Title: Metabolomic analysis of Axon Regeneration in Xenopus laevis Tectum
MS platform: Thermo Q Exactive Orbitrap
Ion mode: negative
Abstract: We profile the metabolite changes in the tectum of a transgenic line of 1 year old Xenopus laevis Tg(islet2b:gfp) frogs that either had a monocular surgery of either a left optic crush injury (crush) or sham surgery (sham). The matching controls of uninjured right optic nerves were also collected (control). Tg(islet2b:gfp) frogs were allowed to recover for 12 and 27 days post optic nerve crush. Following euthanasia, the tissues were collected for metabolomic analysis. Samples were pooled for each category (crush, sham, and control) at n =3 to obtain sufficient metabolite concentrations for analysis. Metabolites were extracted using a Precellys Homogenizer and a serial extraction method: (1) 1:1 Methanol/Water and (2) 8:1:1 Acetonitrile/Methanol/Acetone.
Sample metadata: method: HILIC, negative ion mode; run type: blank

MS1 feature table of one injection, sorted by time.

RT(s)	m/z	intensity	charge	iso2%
543	138.8591	9.7e2	-	-
543	144.9909	9.4e2	-	-
543	150.9407	9.2e2	-	-
543	142.9952	8.7e2	-	-
543	160.9535	8.7e2	-	-
543	174.8272	8.5e2	-	-
543	117.0183	8.5e2	-	-
543	232.9349	8.5e2	-	-
543	220.8709	8.4e2	-	-
543	222.0801	8.1e2	-	-
543	87.7314	8.1e2	-	-
543	197.9627	7.9e2	-	-
543	304.9090	7.5e2	-	-
543	400.9097	7.5e2	-	-
543	142.9808	6.4e2	-	-
543	534.9260	5.9e2	-	-
543	173.0843	5.8e2	-	-
543	202.9484	5.0e2	-	-
544	162.9816	8.6e2	-	-
546	92.0058	1.5e4	-	-
546	104.9527	6.4e3	-	-
546	93.0067	4.6e3	-	-
546	84.9499	3.2e3	-	-
546	182.8961	2.9e3	-	-
546	107.9927	2.8e3	-	-
546	196.9465	2.7e3	-	-
546	137.0082	1.9e3	-	-
546	182.0220	1.3e3	-	-
546	200.1189	1.2e3	-	-
546	249.9419	1.2e3	-	-
546	205.8393	1.2e3	-	-
546	160.8373	1.1e3	-	-
546	142.9742	9.8e2	-	-
546	398.9513	9.6e2	-	-
546	249.9639	7.4e2	-	-
546	170.8719	6.8e2	-	-
546	182.8996	5.6e2	-	-
546	254.9170	5.4e2	-	-
546	174.0937	4.3e2	-	-
548	134.8639	7.9e3	-	-
